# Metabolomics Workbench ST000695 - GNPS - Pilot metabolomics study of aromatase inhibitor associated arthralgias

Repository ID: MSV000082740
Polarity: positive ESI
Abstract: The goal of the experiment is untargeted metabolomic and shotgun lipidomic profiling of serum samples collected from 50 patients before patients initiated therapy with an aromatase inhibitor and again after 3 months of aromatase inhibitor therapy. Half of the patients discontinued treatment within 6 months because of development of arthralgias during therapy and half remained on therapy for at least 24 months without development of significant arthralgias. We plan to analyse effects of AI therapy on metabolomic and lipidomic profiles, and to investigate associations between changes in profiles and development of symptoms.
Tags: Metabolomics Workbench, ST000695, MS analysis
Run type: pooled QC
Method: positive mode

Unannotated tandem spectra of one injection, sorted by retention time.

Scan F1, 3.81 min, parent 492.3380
100.1124 0.03
116.9677 0.12
163.0130 0.02
195.0363 0.89
195.1124 0.02
251.0434 0.04
251.0578 0.06
307.1074 0.14
307.1189 0.09
341.0151 0.02
363.1731 0.42
419.2358 0.32
429.0885 0.10
439.3070 0.03
475.2578 0.02
475.3026 0.63
475.3402 0.02
490.7597 0.04
492.3437 1.00

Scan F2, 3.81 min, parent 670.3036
541.1512 0.12
541.1817 0.02
597.2142 0.19
597.2354 0.08
653.2822 1.00
653.3615 0.03
670.3093 0.23

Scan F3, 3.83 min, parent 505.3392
59.0630 0.21
133.0661 0.04
177.1143 0.01
195.0385 0.13
196.0319 0.05
325.2307 0.04
341.2401 0.03
386.9330 0.03
391.3387 0.02
487.3992 0.07
488.3700 0.09
496.8759 0.20
505.3439 1.00

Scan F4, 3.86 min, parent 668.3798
353.1902 0.04
539.2463 0.04
595.2877 0.11
651.3578 1.00
668.3783 0.13

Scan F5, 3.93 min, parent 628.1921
73.0486 0.02
207.0322 0.04
223.0634 0.23
225.0432 0.02
241.0739 0.03
266.9998 0.14
281.0513 0.17
285.0098 0.04
297.0825 0.08
299.0613 0.03
341.0177 0.16
355.0705 0.91
359.0286 0.02
371.1014 1.00
389.1097 0.02
429.0877 0.15
445.1200 0.27
593.1576 0.07
611.1646 0.05
628.1932 0.55

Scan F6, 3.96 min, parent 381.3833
172.9499 0.81
173.0965 0.41
173.1346 0.20
261.0190 1.00
303.2654 0.81
336.3344 0.28
363.3040 0.29
364.2603 0.89

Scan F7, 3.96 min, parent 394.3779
59.0629 1.00
59.0882 0.04
149.0215 0.02
195.1230 0.08
232.9830 0.04
250.9990 0.02
293.0012 0.05
311.0189 0.03
341.2845 0.04
377.2610 0.05
394.3813 0.31

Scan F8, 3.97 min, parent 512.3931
101.0570 0.17
101.0655 0.03
133.0867 0.11
177.0878 1.00
327.1820 0.30
327.2122 0.36
421.3663 0.34
435.3736 0.07
449.3630 0.21
467.3690 0.29
477.3516 0.22
495.3719 0.98

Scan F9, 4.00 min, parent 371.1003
59.0640 0.42
73.0494 0.15
116.9679 0.49
129.0529 0.13
149.0419 0.06
195.0358 0.55
250.9765 0.10
266.9935 0.34
267.0058 0.09
268.2645 0.07
268.9515 0.04
268.9786 0.12
281.0505 0.19
285.0196 0.09
292.9931 0.09
310.9881 0.25
311.0219 0.17
312.3260 0.05
329.0065 0.29
353.0461 0.10
355.0715 1.00
371.1003 0.40

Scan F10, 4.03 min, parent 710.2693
100.1127 0.16
135.0621 0.24
197.0786 0.15
446.9457 0.05
525.0212 0.10
537.0172 1.00
555.0295 0.07
599.0014 0.04
599.0381 0.48
615.0645 0.42
675.0844 0.11
675.1073 0.11
675.1309 0.02
675.2079 0.02
675.5032 0.03
693.1188 0.02
693.3715 0.04
710.2697 0.71

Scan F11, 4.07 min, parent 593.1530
124.0808 0.03
195.0356 0.74
241.1220 0.14
266.9944 0.28
281.0575 0.08
282.0687 0.15
309.1934 0.08
355.0682 1.00
392.9563 0.13
399.2480 0.05
473.3281 0.34
489.0559 0.15
508.1524 0.05
532.9706 0.05
532.9967 0.05
537.1019 0.21
548.8867 0.05
552.2564 0.61
557.4506 0.16
559.1296 0.11
575.4659 0.11
576.1643 0.16

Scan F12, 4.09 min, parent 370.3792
59.0628 1.00
59.0854 0.04
69.0746 0.02
83.0856 0.02
109.1002 0.02
123.1166 0.02
177.1655 0.02
227.1260 0.02
307.2386 0.04
312.3183 0.07
324.3186 0.03
325.2829 0.08
325.3294 0.20
335.1923 0.04
335.2479 0.03
335.3008 0.04
352.2402 0.02
352.3329 0.02
352.3585 0.02
353.1971 0.03
353.2537 0.05
353.2740 0.02
353.3058 0.06
353.3419 0.32
370.3805 0.65

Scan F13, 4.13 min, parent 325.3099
59.0614 0.35
81.0704 0.04
98.0985 0.04
98.9769 0.04
116.9638 0.04
180.1702 0.26
195.0377 1.00
208.1692 0.68
221.0258 0.18
265.0527 0.07
267.1638 0.20
307.2199 0.22
308.3142 0.07
325.3070 0.98

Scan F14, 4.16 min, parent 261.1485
79.0576 0.04
98.9766 1.00
99.9751 0.04
140.0004 0.38
140.9961 0.14
141.0056 0.21
141.0397 0.14
149.0264 0.19
158.9976 0.49
159.9683 0.15
159.9952 0.39
166.1204 0.05
177.0419 0.21
178.0122 0.21
180.1709 0.11
200.0176 0.11
201.0275 0.25
220.0555 0.18
226.1911 0.12

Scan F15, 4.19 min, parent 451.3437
59.0629 1.00
60.0634 0.37
60.0784 0.06
434.2045 0.32

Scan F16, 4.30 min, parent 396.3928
59.0626 1.00
71.0859 0.04
101.0601 0.10
149.0222 0.38
249.0763 0.04
261.1401 0.03
361.2772 0.04
379.2101 0.24
396.3929 0.20

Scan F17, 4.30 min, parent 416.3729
57.0693 0.04
119.0874 0.05
135.0794 0.09
199.0695 0.03
233.1530 0.05
299.1565 0.05
319.2858 0.11
398.2975 0.13
399.2352 0.15
399.2549 0.50
399.3212 0.21
399.3387 0.24
416.3752 1.00

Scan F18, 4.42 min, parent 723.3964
59.0624 0.07
173.1537 0.01
195.0331 0.01
475.9924 0.01
549.0177 0.01
550.0187 0.02
550.0565 0.01
558.1759 0.01
559.0865 0.01
603.4382 0.01
617.3047 0.01
619.4002 0.02
663.0729 0.01
663.3255 0.01
663.3710 0.01
665.3571 0.01
670.4763 0.01
682.2051 0.02
682.2354 0.04
706.2443 0.01
721.1049 0.01
723.3979 1.00

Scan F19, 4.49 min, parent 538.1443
207.0323 0.31
209.0103 0.05
223.0630 1.00
225.0424 0.15
281.0509 0.83
297.0822 0.13
299.0614 0.35
415.0403 0.04
503.1033 0.10
521.1165 0.39
538.1410 0.34

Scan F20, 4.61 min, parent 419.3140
71.0880 0.14
85.1027 0.10
127.1492 0.25
149.0220 0.45
275.1641 0.18
293.1689 0.12
293.1949 0.02
402.3394 0.02
419.3109 1.00

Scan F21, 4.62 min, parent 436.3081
71.0882 0.01
98.9766 0.02
149.0227 0.04
184.0680 0.03
278.1799 0.01
295.1957 0.02
314.9905 0.02
338.2381 0.02
372.2474 0.05
374.2737 0.05
376.2881 0.58
376.3225 0.02
391.2784 0.07
392.2881 0.03
394.2954 0.20
418.3412 0.03
419.1557 0.03
419.2871 0.02
419.3052 0.03
419.3211 0.07
436.3084 1.00

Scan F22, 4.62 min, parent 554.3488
217.0176 1.00
217.0385 0.03
223.0622 0.06
235.0280 0.03
355.0724 0.07
360.3209 0.11
371.0995 0.08
436.3035 0.04
554.3433 0.27

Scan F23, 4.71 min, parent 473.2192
147.0207 0.12
147.1172 0.04
165.0308 0.04
210.9918 0.03
229.0026 0.04
305.0340 0.05
361.0961 0.11
361.1942 0.02
417.1589 1.00
473.2210 0.44

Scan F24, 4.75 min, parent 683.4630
59.0632 0.04
223.0520 0.02
224.0540 0.02
271.2076 0.02
272.2081 0.03
279.1091 0.03
280.1222 0.03
335.1772 0.03
337.1838 0.04
455.1325 0.02
509.1866 0.05
510.1817 0.10
511.1845 0.13
565.2389 0.04
566.2504 0.07
567.2342 0.05
567.2552 0.16
588.0371 0.03
621.3054 0.05
622.3144 0.38
623.3167 1.00
623.4366 0.03
624.3041 0.02
643.2936 0.03
650.0790 0.04
654.2675 0.04
666.4058 0.03
683.4627 0.45

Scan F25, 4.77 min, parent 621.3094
159.0805 0.01
213.1636 0.01
215.1428 0.04
223.0517 0.12
241.0620 0.02
241.1942 0.02
243.1736 0.02
271.2053 0.10
279.1141 0.13
297.1245 0.02
335.1763 0.14
377.0881 0.01
397.0584 0.04
433.1523 0.06
453.1206 0.21
509.1821 0.57
565.2445 0.39
619.3161 0.02
621.3049 1.00

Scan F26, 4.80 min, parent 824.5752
184.0731 0.21
621.3019 0.03
704.3008 0.03
722.3149 0.03
806.5599 1.00
824.5709 0.79

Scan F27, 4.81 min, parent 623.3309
215.1415 0.03
216.1459 0.04
223.0507 0.15
224.0540 0.13
225.0555 0.05
241.0606 0.03
271.2060 0.07
272.2066 0.09
273.2103 0.06
279.1124 0.10
280.1164 0.13
281.1197 0.07
335.1760 0.07
336.1769 0.11
337.1825 0.09
398.0607 0.04
399.0625 0.04
434.1551 0.06
435.1571 0.06
453.1194 0.05
454.1227 0.20
455.1266 0.24
509.1833 0.08
510.1852 0.52
511.1892 1.00
566.2479 0.22
567.2512 0.82
621.3130 0.03

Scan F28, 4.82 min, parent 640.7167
223.0515 0.04
224.0546 0.03
272.2076 0.03
279.1147 0.03
280.1176 0.04
281.1194 0.02
335.1769 0.03
336.1799 0.04
337.1824 0.03
454.1254 0.06
455.1276 0.07
509.1839 0.03
510.1871 0.18
511.1900 0.33
566.2498 0.07
567.2521 0.29
622.3120 0.04
623.3134 1.00

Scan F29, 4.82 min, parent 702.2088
73.0484 0.02
149.0445 0.02
207.0317 0.03
223.0634 0.18
225.0448 0.02
266.9996 0.12
281.0515 0.21
285.0088 0.03
297.0823 0.14
299.0619 0.04
315.0906 0.04
341.0186 0.33
355.0700 0.91
359.0281 0.06
371.1006 0.80
415.0370 0.02
429.0884 0.60
445.1190 0.55
463.1297 0.03
503.1032 0.03
519.1368 0.05
644.2872 0.02
651.1434 0.03
667.1729 0.19
685.1849 0.03
702.2106 1.00

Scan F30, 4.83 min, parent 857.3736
195.0350 0.17
237.0814 1.00
857.3795 0.47

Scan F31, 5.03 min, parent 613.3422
116.9677 0.07
134.9795 0.03
195.0355 1.00
207.0327 0.06
223.0626 0.05
224.0661 0.03
268.0036 0.05
281.0508 0.17
282.0522 0.13
297.0741 0.02
297.0862 0.08
298.0813 0.09
299.0627 0.03
300.0665 0.04
355.0715 0.17
356.0722 0.26
371.1001 0.06
372.1032 0.10
506.0858 0.02
596.1244 0.05
596.1486 0.02
613.3484 0.15

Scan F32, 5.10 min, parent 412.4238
59.0631 1.00
87.0457 0.02
100.1119 0.04
149.0231 0.02
217.0159 0.03
218.0223 0.03
232.9830 0.06
293.0024 0.07
310.9764 0.02
352.0450 0.03
354.3728 0.06
367.2757 0.04
395.2651 0.16
395.3466 0.03
395.3875 0.09
412.4258 0.83

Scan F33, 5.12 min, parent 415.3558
59.0627 0.02
85.0669 0.17
119.0887 0.06
151.0767 0.37
177.0879 0.19
177.1028 0.09
191.1041 0.13
205.1209 0.13
239.2392 0.04
257.2465 0.07
295.2139 0.02
303.0951 0.17
311.2982 0.02
326.9637 0.08
341.3077 0.39
354.3761 0.08
397.3488 0.11
398.2678 0.08
398.3167 0.10
415.3529 1.00

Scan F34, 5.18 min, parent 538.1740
147.0649 0.03
149.0455 0.04
193.0106 0.04
207.0337 0.09
207.0659 0.03
209.0482 0.06
221.0856 0.06
223.0631 0.17
225.0387 0.04
266.9995 0.12
267.0225 0.04
268.9777 0.04
281.0525 0.46
297.0811 0.09
299.0647 0.13
341.0173 0.19
341.0540 0.06
355.0705 1.00
357.0864 0.15
359.0229 0.07
371.1006 0.09
400.2039 0.03
415.0370 0.06
429.0869 0.45
431.0878 0.05
503.2610 0.03
521.1060 0.05
538.1738 0.46

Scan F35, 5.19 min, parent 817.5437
163.1115 0.05
179.1064 0.04
184.0737 0.02
195.0364 0.01
219.1736 0.14
364.1879 0.02
470.2281 0.06
526.2877 0.05
576.2681 0.14
582.3527 0.02
632.3314 0.24
670.3857 0.01
688.3940 0.52
697.5269 0.02
713.4913 0.01
744.4568 0.19
757.5204 0.01
759.5856 0.01
800.5172 0.10
817.5473 1.00

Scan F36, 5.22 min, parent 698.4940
146.9827 0.03
475.4601 0.02
514.4572 0.17
515.4620 0.69
638.4509 0.15
639.4520 1.00

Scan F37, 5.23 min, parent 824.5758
184.0730 0.09
641.5119 0.07
765.5003 0.12
806.5624 0.47
824.5731 1.00

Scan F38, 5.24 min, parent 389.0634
116.9683 0.24
134.9784 0.03
152.9880 0.02
195.0360 1.00
371.0527 0.19
389.0653 0.07

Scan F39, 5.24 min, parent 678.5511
86.0970 0.01
125.0005 0.02
184.0736 0.22
185.0763 0.11
186.0787 0.11
187.0815 0.02
660.5365 0.02
678.5513 1.00

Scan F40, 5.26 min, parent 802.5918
184.0738 0.19
784.5795 1.00
802.5931 0.54

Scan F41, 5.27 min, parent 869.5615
184.0730 0.15
675.5409 1.00
869.5717 0.22

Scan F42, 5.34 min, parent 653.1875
59.0630 0.34
59.0864 0.01
184.0740 0.02
195.0383 0.04
458.4123 0.02
459.4261 0.16
561.3101 0.02
580.3269 0.01
585.1755 0.02
585.1889 0.03
636.2985 0.01
636.3250 0.07
636.3414 0.01
636.3930 0.03
653.1851 1.00

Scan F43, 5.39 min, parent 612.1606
207.0327 0.11
223.0643 0.29
225.0423 0.06
265.0209 0.04
266.9998 0.05
281.0510 0.87
297.0822 0.65
299.0619 0.25
355.0699 1.00
371.1011 0.08
373.0802 0.10
595.1393 0.27
612.1582 0.76

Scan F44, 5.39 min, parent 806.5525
184.0730 0.17
222.0926 0.02
282.1071 0.01
341.1270 0.02
396.1710 0.01
438.2156 0.01
478.3157 0.01
537.3456 0.04
540.4773 0.04
541.4911 0.01
550.3395 0.04
606.4127 0.03
621.4324 0.04
623.4958 0.01
623.5272 0.01
650.4385 0.04
661.4705 0.11
664.4755 0.02
690.4797 0.02
701.5398 0.01
724.5474 0.01
747.4952 0.01
747.5191 0.01
748.5501 0.05
760.5385 0.02
788.5879 0.01
789.5354 0.02
806.5544 1.00

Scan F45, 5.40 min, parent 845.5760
59.0644 0.01
134.9787 0.02
184.0738 0.04
195.0360 0.15
219.1760 0.02
504.3030 0.02
723.5363 0.03
741.5175 0.11
785.4521 0.03
785.5579 0.12
787.5815 0.03
828.5556 0.01
845.5768 1.00

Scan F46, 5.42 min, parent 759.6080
184.0737 0.26
701.5569 1.00

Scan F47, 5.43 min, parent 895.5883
184.0740 0.17
701.5574 1.00
895.5840 0.19

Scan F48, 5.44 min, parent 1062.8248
184.0730 0.09
540.4717 0.04
653.4430 0.03
664.4647 0.10
670.4584 0.02
701.5583 0.72
723.5389 1.00
724.5398 0.08
725.5368 0.04
1004.6131 0.04
1062.8220 0.56

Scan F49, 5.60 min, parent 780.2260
184.0723 0.22
281.0487 0.02
283.0490 0.05
299.0775 0.03
343.0148 0.04
344.0181 0.03
355.0682 0.05
356.0687 0.05
357.0662 0.13
358.0667 0.07
359.0666 0.05
371.0998 0.05
372.1013 0.06
373.0985 0.15
374.0990 0.06
375.0948 0.05
430.0876 0.02
431.0847 0.05
432.0866 0.03
433.0839 0.04
447.1162 0.07
448.1143 0.04
449.1133 0.05
505.1047 0.04
506.0934 0.03
507.0996 0.04
745.1876 0.14
780.2268 1.00

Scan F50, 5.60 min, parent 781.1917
184.0726 0.18
185.0757 0.01
283.0469 0.02
343.0165 0.01
344.0160 0.01
355.0676 0.01
356.0696 0.02
357.0662 0.04
358.0668 0.04
359.0672 0.02
360.0670 0.01
372.1011 0.02
373.0981 0.04
374.0959 0.04
375.0979 0.02
431.0927 0.02
432.0836 0.03
433.0863 0.02
434.0813 0.01
447.1190 0.02
448.1190 0.03
449.1123 0.02
450.1150 0.01
506.1035 0.01
508.1025 0.02
522.1343 0.01
746.1954 0.05
781.1949 1.00

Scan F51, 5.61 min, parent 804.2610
184.0728 0.34
371.1065 0.01
801.9750 0.01
804.2595 1.00
